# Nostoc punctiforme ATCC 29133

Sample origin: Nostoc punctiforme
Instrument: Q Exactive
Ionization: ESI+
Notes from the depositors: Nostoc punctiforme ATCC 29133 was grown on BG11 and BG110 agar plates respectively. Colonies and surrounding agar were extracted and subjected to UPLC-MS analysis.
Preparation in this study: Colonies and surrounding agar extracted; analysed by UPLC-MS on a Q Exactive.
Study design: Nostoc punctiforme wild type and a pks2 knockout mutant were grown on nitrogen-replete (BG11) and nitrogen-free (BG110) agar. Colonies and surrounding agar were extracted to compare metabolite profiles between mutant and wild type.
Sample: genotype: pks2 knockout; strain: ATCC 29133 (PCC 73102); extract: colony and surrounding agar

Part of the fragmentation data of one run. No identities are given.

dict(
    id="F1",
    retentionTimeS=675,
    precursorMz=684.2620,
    mz_values=[107.9673,311.1367,325.2373,410.2651,279.1101,396.1142],
    intensity_values=[100.0,17.9,10.1,8.2,4.7,4.4]
)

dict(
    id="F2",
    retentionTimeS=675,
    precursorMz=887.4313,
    mz_values=[311.1365,279.1104,297.1211,312.1401,280.1141,298.1241],
    intensity_values=[100.0,55.3,35.4,13.0,6.0,4.9]
)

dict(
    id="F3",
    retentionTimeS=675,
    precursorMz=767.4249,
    mz_values=[257.1287,577.5189,578.5198,258.1324,184.0740],
    intensity_values=[100.0,16.5,10.1,9.4,7.0]
)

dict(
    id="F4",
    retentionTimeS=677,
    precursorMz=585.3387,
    mz_values=[216.1234,371.2180,123.1173,585.3397,257.1290,217.1264,372.2205,159.0655,202.1082,324.2178,176.0922],
    intensity_values=[100.0,27.8,22.0,19.8,10.1,9.0,4.8,4.7,4.6,4.2,4.1]
)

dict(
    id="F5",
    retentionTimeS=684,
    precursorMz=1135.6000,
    mz_values=[1135.6010,599.2793,559.3150,600.2807,86.0971,359.3885,94.9923,274.9922],
    intensity_values=[100.0,81.9,41.4,19.9,9.2,5.9,5.8,4.9]
)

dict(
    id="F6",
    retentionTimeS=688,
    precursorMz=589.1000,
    mz_values=[140.0531,527.0972,512.0747,86.0971,494.1188,528.1021,257.1286,141.0566,430.0227,156.1384,92.0479,414.0691],
    intensity_values=[100.0,18.8,11.8,10.4,7.9,7.2,7.1,6.0,5.9,5.7,4.9,4.2]
)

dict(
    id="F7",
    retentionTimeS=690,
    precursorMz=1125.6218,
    mz_values=[726.3829,813.4142,563.3188,698.3886,650.3482,535.3264,130.0865,622.3550,727.3859,814.4147,795.4053,279.1697,708.3665,785.4161,796.3915,84.0819,92.0406,392.2544,293.1494,479.2853,564.3198,420.2243,335.1359,449.2767,632.3398,942.4847,651.3555,786.4169,267.1715,536.3139,364.2572,448.2174,633.3350,524.3100,883.2391,204.9708],
    intensity_values=[100.0,81.5,72.5,49.4,40.8,38.9,33.2,31.8,31.6,31.4,30.5,27.7,27.5,27.2,24.6,16.1,13.2,11.7,10.9,10.5,10.1,9.5,8.8,8.4,8.3,8.2,8.0,7.5,7.2,7.2,7.1,6.6,6.6,6.4,6.0,5.2]
)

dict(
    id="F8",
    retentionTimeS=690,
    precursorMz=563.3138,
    mz_values=[130.0866,86.0972,156.1385,184.1336,136.0760,523.2359,279.1702,131.0903,293.1505,563.3217,84.0814],
    intensity_values=[100.0,35.0,32.3,25.6,19.4,7.6,7.5,6.6,5.7,5.7,4.5]
)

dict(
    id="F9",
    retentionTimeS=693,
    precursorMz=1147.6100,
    mz_values=[1147.6011,599.2819,571.3156,600.2879,1073.1381,1129.5975,758.2883,451.9666,280.9427,431.1776,486.8918,129.0808],
    intensity_values=[100.0,24.2,9.4,3.5,3.0,2.8,2.3,2.2,2.2,2.1,2.1,2.0]
)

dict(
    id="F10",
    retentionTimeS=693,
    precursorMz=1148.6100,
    mz_values=[1148.6049,599.2786,571.3115,600.2883,263.3145,141.1052],
    intensity_values=[100.0,27.8,6.1,4.7,3.2,3.0]
)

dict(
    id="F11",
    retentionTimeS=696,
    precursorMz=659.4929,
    mz_values=[368.3514,102.0920,659.4930,369.3575,123.1172,333.0975,184.0735,92.0482,133.0858,284.1854,485.2889,508.8970,202.1074,200.2368,585.3788,375.7647,509.3999,220.9735,385.2691,103.0956,567.3638,107.9672,427.2235,337.0382,504.3828,138.0260,98.0963,112.0224],
    intensity_values=[100.0,95.7,67.0,34.6,29.3,20.1,10.3,9.8,9.3,9.1,8.2,8.1,8.1,7.9,7.9,7.8,6.6,5.9,5.9,5.7,5.6,5.4,5.3,5.1,5.1,5.1,4.7,4.3]
)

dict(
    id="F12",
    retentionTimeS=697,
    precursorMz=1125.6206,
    mz_values=[726.3830,813.4146,563.3199,698.3880,650.3491,785.4208,795.4044,727.3865,130.0863,279.1699,535.3240,622.3582,392.2552,708.3712,796.4018,814.4214,84.0812,448.2217,564.3204,996.5359,786.4188,479.2880,651.3497,699.3903,536.3194,744.3882,709.3641,293.1493,506.2986,942.4933,364.2593,335.1343,449.2750,633.3347,285.1560,374.2441],
    intensity_values=[100.0,67.2,64.3,40.0,35.3,32.8,28.0,26.3,23.4,21.7,21.5,21.3,20.7,20.3,19.1,18.8,17.8,14.2,13.3,12.6,11.7,11.7,11.6,11.0,9.7,9.6,9.5,9.4,9.3,8.1,7.9,7.9,7.8,7.7,7.7,7.6]
)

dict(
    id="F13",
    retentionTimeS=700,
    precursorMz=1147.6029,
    mz_values=[1147.6023,599.2808,92.0410,571.3091,410.9753,167.1977],
    intensity_values=[100.0,21.8,6.8,4.5,3.6,3.3]
)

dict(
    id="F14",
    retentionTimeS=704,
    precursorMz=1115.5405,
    mz_values=[1115.5402,92.0481,86.0970,557.6230,541.6040,130.9122],
    intensity_values=[100.0,19.3,4.4,3.5,3.4,2.9]
)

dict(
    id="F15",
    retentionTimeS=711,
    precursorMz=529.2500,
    mz_values=[339.2896,340.2928,198.9746,529.2462,155.0105,341.2964],
    intensity_values=[100.0,37.0,13.8,7.4,6.9,6.4]
)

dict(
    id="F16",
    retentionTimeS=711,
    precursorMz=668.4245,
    mz_values=[267.1708,398.2647,84.0815,199.1081,354.2033,485.2983,380.2546,156.1023,171.1132,399.2687,268.1726,336.1922],
    intensity_values=[100.0,55.1,29.9,24.9,22.8,19.3,18.3,18.1,14.8,12.0,11.9,4.1]
)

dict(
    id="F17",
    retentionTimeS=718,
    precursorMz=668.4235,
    mz_values=[267.1705,398.2645,84.0815,380.2552,199.1078,156.1019,92.0482,354.2029,268.1739,399.2682,171.1135,485.2993,184.0733,336.1934,184.1325,287.1966,89.0605,73.0655,64.9809],
    intensity_values=[100.0,52.4,23.8,23.7,22.5,20.4,20.2,19.4,16.5,15.6,15.4,14.7,7.5,7.3,6.4,6.4,4.6,4.4,4.3]
)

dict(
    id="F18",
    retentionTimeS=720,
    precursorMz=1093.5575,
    mz_values=[938.4642,920.4471,903.4255,688.3294,921.4480,851.3932,815.4282,939.4657,591.3140,308.1974,546.2948,643.3193,904.4304,574.2867,892.4619,754.3795,852.4085,336.1919,660.3358,806.3719,726.3820,823.3986,234.1129,181.0970,893.4479,770.4111,816.4254,92.0482,661.3445,84.0816,869.4408,709.3511,494.2947,737.3535,824.3848,910.4599],
    intensity_values=[100.0,91.2,85.6,66.8,63.8,63.5,50.8,48.6,47.3,43.9,43.1,39.8,39.1,38.6,37.9,36.8,36.7,33.5,32.3,31.6,30.1,26.3,23.8,23.6,22.1,20.9,19.4,18.4,17.3,13.2,13.0,12.6,12.5,12.4,12.3,11.0]
)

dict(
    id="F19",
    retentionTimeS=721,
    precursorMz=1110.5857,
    mz_values=[938.4620,920.4531,903.4252,921.4479,939.4553,851.3865,660.3358,815.4278,336.1927,754.3771,726.3782,904.4263,823.3914,688.3224,806.3759,869.4257,852.4084,893.4521,234.1120,574.2869,978.4820,591.3137,875.4205,209.0925,870.4317,922.4504,643.3191,816.4256,807.3676,835.4028,403.1999,546.2918,723.4689,181.0963,678.3494,737.3488],
    intensity_values=[100.0,82.6,62.5,50.1,48.2,29.5,27.0,26.9,25.6,24.2,23.3,22.9,22.7,21.3,20.2,17.1,11.3,10.9,10.3,10.1,9.4,8.8,8.5,8.1,7.7,7.2,7.1,7.0,6.8,6.4,6.2,6.1,6.1,6.0,5.8,5.6]
)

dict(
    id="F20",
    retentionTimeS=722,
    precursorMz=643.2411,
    mz_values=[615.2448,643.2401,616.2477,355.1624,92.0475,599.2482,203.0927,86.0970,517.4350,89.0602],
    intensity_values=[100.0,96.4,44.0,19.4,10.5,6.2,5.1,4.4,4.1,4.1]
)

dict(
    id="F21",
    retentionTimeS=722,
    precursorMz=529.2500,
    mz_values=[339.2897,340.2931,198.9747,529.2487,155.0107,341.2973],
    intensity_values=[100.0,37.8,12.3,7.6,5.8,5.2]
)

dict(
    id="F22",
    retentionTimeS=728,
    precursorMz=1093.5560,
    mz_values=[938.4646,920.4489,903.4260,688.3328,921.4504,851.3964,336.1924,574.2896,815.4272,660.3346,806.3655,939.4626,643.3112,892.4510,546.2961,893.4468,726.3813,234.1126,823.3938,852.4022,591.3129,308.1970,92.0482,181.0974,904.4260,661.3428,875.4261,754.3813,477.2710,922.4373,807.3657,84.0816,816.4310,709.3558,615.3154,978.4948],
    intensity_values=[100.0,85.3,82.6,63.7,56.9,56.3,48.2,47.5,42.4,40.7,39.7,39.2,37.7,35.2,34.1,32.4,31.2,30.9,30.8,30.1,29.7,28.1,27.9,26.1,26.0,23.3,20.3,19.9,19.2,18.8,17.6,12.3,11.6,11.3,11.2,10.7]
)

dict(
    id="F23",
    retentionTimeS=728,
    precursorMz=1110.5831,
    mz_values=[938.4608,920.4477,903.4282,921.4478,939.4606,851.3914,904.4255,978.4910,660.3343,688.3298,852.4019,336.1910,815.4310,806.3727,892.4501,893.4441,754.3843,869.4495,922.4469,234.1125,816.4308,737.3555,591.3152,574.2872,823.3917,643.3247,546.2946,787.4290,308.1965,726.3871,84.0816,957.5265,910.4800,727.3842,778.3820,164.0572],
    intensity_values=[100.0,73.2,66.2,58.8,46.1,33.2,33.2,31.0,26.9,25.0,24.7,22.9,22.4,21.5,21.5,20.0,19.5,19.2,18.6,12.8,12.1,12.1,11.9,11.0,9.2,9.1,8.4,7.8,7.5,7.2,7.0,7.0,6.5,6.4,6.2,6.0]
)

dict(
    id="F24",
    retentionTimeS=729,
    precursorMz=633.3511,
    mz_values=[216.1233,633.3528,419.2304,123.1172,136.0528,339.2894,542.1818,217.1270,184.0739,383.2538,420.2327,100.0764,353.2292,597.3753,242.1384],
    intensity_values=[100.0,42.2,28.4,14.5,11.5,11.2,9.3,8.2,6.7,6.2,5.4,5.3,5.0,4.8,4.4]
)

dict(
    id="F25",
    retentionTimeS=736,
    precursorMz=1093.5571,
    mz_values=[920.4483,938.4688,903.4280,921.4453,688.3338,660.3342,815.4304,643.3138,336.1916,851.3887,546.2909,852.4015,591.3136,939.4644,806.3816,574.2870,726.3779,904.4257,181.0974,892.4479,234.1135,893.4374,823.3939,308.1987,754.3779,875.4279,876.4265,807.3753,869.4385,209.0921,978.4908,755.3742,477.2712,824.4047,770.4051,661.3417],
    intensity_values=[100.0,97.0,90.4,81.4,69.0,63.4,55.1,54.8,50.2,49.7,49.0,47.1,42.3,42.1,41.3,39.9,38.1,35.7,34.1,34.0,31.5,25.2,24.9,24.6,24.5,21.3,21.2,21.0,20.6,20.5,19.1,12.6,12.3,11.8,11.7,11.7]
)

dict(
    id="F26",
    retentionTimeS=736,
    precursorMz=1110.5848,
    mz_values=[938.4661,920.4520,903.4312,921.4493,939.4662,660.3343,851.3891,815.4266,852.4086,904.4269,688.3275,643.3118,336.1925,978.4932,754.3777,806.3756,726.3777,823.3976,893.4468,737.3537,92.0480,546.2910,922.4407,869.4365,591.3152,755.3742,234.1129,816.4381,689.3335,892.4560,574.2897,1093.5450,709.3556,807.3702,308.1974,902.4383],
    intensity_values=[100.0,87.5,66.5,62.8,62.4,41.8,34.1,33.5,33.0,31.4,28.0,25.6,23.0,21.4,21.0,20.3,20.2,20.1,20.0,18.7,17.2,9.8,9.6,9.3,9.0,8.8,8.6,8.3,8.3,8.0,7.8,7.5,7.5,6.8,6.7,6.4]
)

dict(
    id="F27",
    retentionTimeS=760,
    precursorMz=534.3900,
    mz_values=[256.3001,195.0033,257.3034,339.2895,176.9926,172.2061],
    intensity_values=[100.0,25.3,15.4,7.6,6.5,5.2]
)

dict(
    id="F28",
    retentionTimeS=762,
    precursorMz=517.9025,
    mz_values=[102.0920,517.9037,368.3526,123.1173,195.0033,369.3564,202.1077,325.2731,284.1864,299.0616,385.2689,311.2950,107.9674,367.3085,367.8113,402.2144],
    intensity_values=[100.0,85.0,75.0,30.6,26.6,18.6,12.1,10.2,9.4,9.0,8.4,8.3,7.3,4.2,4.2,4.0]
)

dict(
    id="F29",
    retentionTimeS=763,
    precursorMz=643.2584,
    mz_values=[643.2587,367.1378,385.1470,557.2180,471.1851,453.1769,615.2471,539.2114,281.0991,89.0606,339.2974,462.1220,322.7732,87.0673,299.1113,169.1337,178.8700,203.0802],
    intensity_values=[100.0,24.6,13.5,13.4,12.9,12.2,12.1,10.7,9.7,7.2,6.6,6.4,6.1,6.0,6.0,5.4,5.3,5.1]
)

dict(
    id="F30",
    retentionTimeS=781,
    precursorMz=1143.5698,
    mz_values=[1143.5715,92.0484,892.4298,891.9578,193.0980,811.5762,425.0008],
    intensity_values=[100.0,13.2,3.3,3.0,3.0,2.9,2.9]
)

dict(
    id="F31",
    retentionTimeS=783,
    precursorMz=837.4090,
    mz_values=[837.4103,184.0739,85.1014,481.5164,482.7906,85.9133],
    intensity_values=[100.0,14.5,3.0,2.7,2.4,2.3]
)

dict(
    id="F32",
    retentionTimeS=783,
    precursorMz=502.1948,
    mz_values=[502.1951,313.2738,314.2773,458.2057,265.1312],
    intensity_values=[100.0,85.3,17.0,6.1,5.9]
)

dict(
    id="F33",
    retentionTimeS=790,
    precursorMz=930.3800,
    mz_values=[631.1765,437.0956,867.3856,335.0652,613.1619,632.1823,868.3840,388.0460,603.9822,184.0741,313.2014,272.8553,96.9005,339.1611,83.8920],
    intensity_values=[100.0,62.6,43.5,36.5,24.2,12.6,7.7,7.7,6.9,6.8,6.8,6.3,5.8,5.8,5.4]
)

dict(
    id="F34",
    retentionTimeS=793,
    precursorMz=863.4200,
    mz_values=[184.0737,863.4266,751.1337,620.3995,413.8210,401.7335,125.0691,243.0599,85.8707,73.1021,65.0975],
    intensity_values=[100.0,53.5,7.3,6.9,6.7,6.7,6.5,6.2,6.0,5.5,5.0]
)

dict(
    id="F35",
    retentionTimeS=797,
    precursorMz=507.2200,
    mz_values=[265.1048,195.0032,266.1080,313.2738],
    intensity_values=[100.0,22.3,12.9,7.3]
)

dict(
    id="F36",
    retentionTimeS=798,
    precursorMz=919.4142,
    mz_values=[919.4136,184.0736,909.6684,779.6993,845.1284],
    intensity_values=[100.0,14.1,3.2,3.1,3.1]
)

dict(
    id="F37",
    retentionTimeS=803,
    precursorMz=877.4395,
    mz_values=[877.4407,184.0734,539.3209,92.0412,792.4871,801.1282,791.4789,198.9757,682.0949,275.7501,833.4306,74.0458],
    intensity_values=[100.0,12.2,3.8,1.4,0.9,0.8,0.8,0.8,0.7,0.7,0.7,0.5]
)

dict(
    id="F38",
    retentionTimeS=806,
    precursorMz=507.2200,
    mz_values=[265.1048,195.0032,266.1080,313.2737],
    intensity_values=[100.0,19.8,13.0,6.4]
)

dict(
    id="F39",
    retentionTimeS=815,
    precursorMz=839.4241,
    mz_values=[839.4242,184.0741,419.2408,482.2781,190.8950,168.1057],
    intensity_values=[100.0,11.8,6.1,1.6,1.4,1.2]
)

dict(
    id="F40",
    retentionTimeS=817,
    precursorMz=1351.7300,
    mz_values=[699.3566,675.3575,700.3595,676.3594],
    intensity_values=[100.0,36.5,23.5,9.3]
)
